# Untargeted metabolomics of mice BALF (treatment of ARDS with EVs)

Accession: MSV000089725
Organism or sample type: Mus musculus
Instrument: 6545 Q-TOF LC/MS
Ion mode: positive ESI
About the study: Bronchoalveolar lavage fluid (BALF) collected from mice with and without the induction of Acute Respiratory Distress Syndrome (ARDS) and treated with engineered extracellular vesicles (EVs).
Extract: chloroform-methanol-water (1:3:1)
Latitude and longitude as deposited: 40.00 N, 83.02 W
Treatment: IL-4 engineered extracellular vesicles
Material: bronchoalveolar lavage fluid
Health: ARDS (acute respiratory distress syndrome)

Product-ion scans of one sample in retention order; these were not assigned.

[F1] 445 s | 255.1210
181.0847 100
84.9600 80
172.9555 57
236.8660 56
204.9858 56
208.1340 48
204.8901 48
99.9611 47
123.0411 39
107.0810 36

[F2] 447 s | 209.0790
84.9604 100
209.0814 31
158.9762 28
132.9707 28
190.9667 24
156.9576 21
160.9593 15
170.9328 15
173.9522 14
172.9312 12

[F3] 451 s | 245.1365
245.1363 100
84.9593 13
196.9541 12
226.9781 6
194.9361 6
229.0689 5
115.0754 4
199.0331 4
213.1081 4
214.0829 3

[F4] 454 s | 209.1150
84.9572 100
93.0700 58
117.0119 52
164.9415 49
209.1128 45
172.9314 43
82.9799 41
177.0403 41
82.9445 37
162.9391 37

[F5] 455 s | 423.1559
423.1568 100
391.1921 59
321.1215 9
345.3515 8
372.8523 6
387.8686 6
343.2854 6
341.8315 5
285.0545 5
294.9406 5

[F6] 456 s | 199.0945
84.9604 100
135.0193 82
166.9601 79
120.9527 77
199.0959 68
150.9614 43
95.0053 32
151.0015 27
136.9846 26
184.9659 25

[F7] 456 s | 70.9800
70.9791 100
69.3767 8

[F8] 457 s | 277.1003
173.0482 100
231.0921 63
187.0596 28
124.9924 21
229.0801 17
223.9108 17
226.9049 17
198.9106 17
112.9897 17
84.9603 16

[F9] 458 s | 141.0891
76.9284 100
79.0134 80
76.9969 47
109.0249 43
96.9272 25
92.9553 21
108.9773 20
95.0854 18
90.9809 17
114.9413 16

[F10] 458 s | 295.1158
295.1158 100
207.0975 12
226.9639 5
84.9603 4
226.8493 4
244.9274 3
214.9412 3
277.1061 3
224.8714 2
249.1073 2

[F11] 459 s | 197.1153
148.9654 100
134.9218 62
132.9026 57
179.0355 56
164.9563 52
179.0246 50
86.9556 42
68.9814 42
84.9561 42
149.0182 39

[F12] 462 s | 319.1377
319.1362 100
268.9210 12
250.9031 6
264.9220 5
91.0538 5
257.8536 5
240.9193 4
254.8467 4
200.1353 3
300.8320 3

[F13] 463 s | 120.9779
88.9528 100
93.0128 48
102.9706 35
120.9792 27
84.9603 13
104.9389 7
74.9319 7
103.0063 6
98.9584 5
92.9828 4

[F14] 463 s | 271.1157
83.0097 100
252.9061 90
188.8234 72
81.0664 62
137.0946 54
271.1144 49
202.9614 49
238.9435 39
224.9101 32
74.9304 26

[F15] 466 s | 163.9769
131.9517 100
163.9772 73
147.0026 16
101.9397 16
113.9390 12
90.9027 11
132.0279 9
103.9983 9
96.9975 8
84.9601 8

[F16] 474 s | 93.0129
93.0132 100
75.0017 17
60.9517 10
84.9590 7

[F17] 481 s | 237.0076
204.9824 100
218.9397 87
186.9878 43
172.9347 29
160.0639 29
84.9608 28
182.8642 28
148.9487 19
160.9001 19
166.0866 17

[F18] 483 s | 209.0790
191.0671 100
84.9604 35
190.9369 18
169.9190 16
181.9391 15
144.9597 11
160.9675 10
159.9005 10
58.9626 10
146.9330 10

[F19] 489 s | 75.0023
75.0018 100
65.9779 35

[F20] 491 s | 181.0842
181.0836 100
116.9861 23
149.0090 18
84.9593 10
56.9631 7
121.0100 7
134.9411 5
153.0922 5
135.0752 4
113.0942 3

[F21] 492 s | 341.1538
341.1573 100
323.1469 30
197.0791 26
253.1416 25
165.0878 18
97.0638 18
103.0748 16
295.1078 16
290.9259 16
317.7151 11

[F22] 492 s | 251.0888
188.9709 100
111.0055 88
218.9339 76
140.9855 74
232.9155 70
100.1109 64
82.9954 62
201.0006 56
123.0819 56
205.0019 53

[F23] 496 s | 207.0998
207.1001 100
174.9810 18
126.0359 13
175.0094 11
160.9945 11
174.9610 8
186.9245 7
188.9944 6
189.0173 6
188.9594 6

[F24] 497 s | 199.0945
150.9628 100
84.9595 88
120.9540 52
136.9838 45
134.9417 43
180.9722 41
148.9647 33
85.0261 33
166.9596 31
71.0457 30

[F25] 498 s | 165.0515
88.9693 100
100.9321 81
117.0294 62
103.0139 52
146.9582 37
132.9023 35
56.9418 29
86.9528 28
84.9606 26
147.0417 20

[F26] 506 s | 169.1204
133.0256 100
118.9215 74
119.0097 68
136.9313 43
137.0180 28
74.9291 24
60.9867 18
89.0011 18
95.0866 17
90.9493 17

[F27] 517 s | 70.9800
71.0492 100
70.9804 18

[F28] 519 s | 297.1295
297.1301 100
209.0766 50
232.9807 33
251.1286 30
260.8813 24
210.8743 21
123.0402 21
189.9988 20
235.1327 20
183.0647 20

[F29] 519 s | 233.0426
170.9554 100
200.9387 70
146.9551 64
152.9986 61
152.9606 58
139.0252 57
152.9352 52
168.9019 33
182.9057 30
84.9609 28

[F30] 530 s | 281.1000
281.0998 100
230.9572 36
212.9481 23
193.0835 22
216.9436 22
198.9315 19
217.9436 11
145.0051 11
216.9993 9
123.9262 9

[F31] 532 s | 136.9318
136.9307 100
119.0093 24
118.9200 14
92.9629 7
60.9870 5
88.9978 4
118.9919 4
117.9609 3
109.0345 3
60.9355 3

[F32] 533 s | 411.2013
411.2001 100
323.1833 27
305.1734 8
267.1199 7
170.0899 6
357.3485 5
175.0596 5
209.0753 5
393.1920 5
339.8539 3

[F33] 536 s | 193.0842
84.9603 100
151.9143 43
161.0183 43
131.0081 40
175.1126 38
160.9444 34
126.9611 30
56.9665 25
175.0375 25
147.9610 24

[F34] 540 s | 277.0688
74.9292 100
226.9075 100
119.0835 91
239.0620 75
140.9836 73
240.8759 70
231.0318 62
198.9392 61
226.9600 61
162.9346 60

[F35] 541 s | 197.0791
146.9588 100
155.9201 70
148.9642 57
164.9441 49
165.0254 47
178.9771 45
84.9581 44
178.9083 31
88.9542 31
179.9982 30

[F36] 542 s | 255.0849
255.0867 100
193.0499 95
222.9346 7
222.9932 7
222.9697 7
238.9454 7
194.9643 6
175.0806 6
218.9307 5
194.0525 5

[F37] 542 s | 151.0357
103.0146 100
133.0270 34
119.0092 17
86.9589 14
89.0004 13
75.0033 13
68.9816 10
122.9510 8
121.0229 8
83.0110 6

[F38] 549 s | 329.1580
197.0807 100
255.1231 62
183.0628 45
278.9406 42
292.8700 41
121.1092 41
234.9970 34
283.0744 27
168.9332 26
189.0423 25

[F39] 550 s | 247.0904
247.0874 100
129.0225 96
173.0486 52
210.9992 36
84.9594 35
140.9180 29
196.9842 25
211.0240 17
180.9910 16
183.1548 14

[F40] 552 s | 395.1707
395.1673 100
324.9227 19
247.1299 18
307.1545 18
255.0848 15
326.8901 14
344.2961 13
195.0649 12
289.1404 12
302.8534 11

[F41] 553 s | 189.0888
84.9592 100
152.8847 55
122.0557 37
74.9308 31
131.0453 28
114.9200 23
120.9552 18
151.0035 18
81.9659 11
66.0061 10

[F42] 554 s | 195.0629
84.9593 100
147.0228 20
148.9566 17
177.0286 12
130.9463 11
163.0146 10
98.9869 10
100.9336 10
175.8958 9
150.9641 9

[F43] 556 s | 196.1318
196.1288 100
146.0476 99
161.0121 69
144.9285 53
151.0430 50
98.0146 44
149.9769 33
156.0822 32
109.0966 30
98.9851 29

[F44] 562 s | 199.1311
199.1315 100
150.9625 20
138.9657 15
148.9623 13
118.9730 10
138.9905 9
167.1178 9
84.9613 5
181.0487 5
74.0824 4

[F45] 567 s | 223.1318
223.1323 100
143.0630 58
190.9687 47
195.8829 44
84.9570 31
197.9607 31
161.0347 26
190.9992 24
190.9082 17
172.9330 16

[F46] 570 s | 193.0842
131.0093 100
160.9940 46
161.0224 39
84.9605 30
113.9737 30
176.1495 29
142.9487 25
174.9762 24
156.9651 19
163.9029 18

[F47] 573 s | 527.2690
527.2682 100
491.2912 84
477.3004 12
407.2313 4

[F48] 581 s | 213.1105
213.1091 100
84.9588 99
177.0325 97
85.0280 60
150.9641 48
132.0189 42
163.0101 31
121.0511 30
180.9739 27
111.0806 23

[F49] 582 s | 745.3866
745.3834 100
740.8460 13
742.7480 13
742.2158 13
733.1893 13
716.8779 13
726.4265 13
691.6993 12
741.3789 9
713.4554 7

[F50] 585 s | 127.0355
127.0359 100
109.0258 28
95.0091 21
98.9378 5
80.9913 5
118.9201 3
106.0697 3
71.0521 3
110.9840 3
70.9773 2

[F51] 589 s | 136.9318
136.9314 100
119.0092 41
109.1037 8
86.9609 7
70.9805 7
92.9646 6
108.9438 6
131.9432 6
91.9660 5
81.0337 5

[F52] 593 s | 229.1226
84.9595 100
178.9752 89
162.9824 64
211.0002 47
229.1216 38
150.0391 35
151.0409 33
164.9620 32
181.9942 30
196.9818 23

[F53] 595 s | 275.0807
73.0649 100
275.0810 53
84.9592 44
187.0649 34
98.9764 25
215.0598 25
229.0772 21
54.9857 14
224.9377 13
224.8922 11

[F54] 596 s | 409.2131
247.0868 100
201.0798 41
157.0542 9
275.7903 9
163.0544 8
321.1650 7
325.1233 7
194.9440 6
262.1582 5
281.0543 5

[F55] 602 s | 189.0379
161.1077 100
84.9588 93
114.9788 72
140.9791 57
136.9311 51
171.1168 42
113.0480 40
133.0263 31
142.9475 31
90.9008 27

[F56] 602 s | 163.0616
84.9601 100
133.0500 97
163.0602 13
73.0458 11
149.0469 8
89.0585 7
55.0531 6

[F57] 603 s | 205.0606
154.9753 100
172.9832 23
124.9639 23
168.9925 21
119.0173 20
187.0009 15
188.9705 14
145.0185 14
152.9788 12
68.9845 12

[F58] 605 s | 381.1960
381.1976 100
373.2149 5
363.0448 2
133.0871 2
364.7545 1
265.1624 1
373.7165 1
277.0947 1
349.0468 1
363.0148 1

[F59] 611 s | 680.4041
680.4052 100
676.7893 9
676.2313 7
678.5689 6
678.7049 6
675.1448 6
675.7662 5
676.3675 5
675.6160 5
665.3033 5

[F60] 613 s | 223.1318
191.1031 100
127.9497 33
190.9490 31
119.0859 30
191.0440 29
163.0392 28
112.0823 20
191.0178 15
178.1229 11
148.9637 10
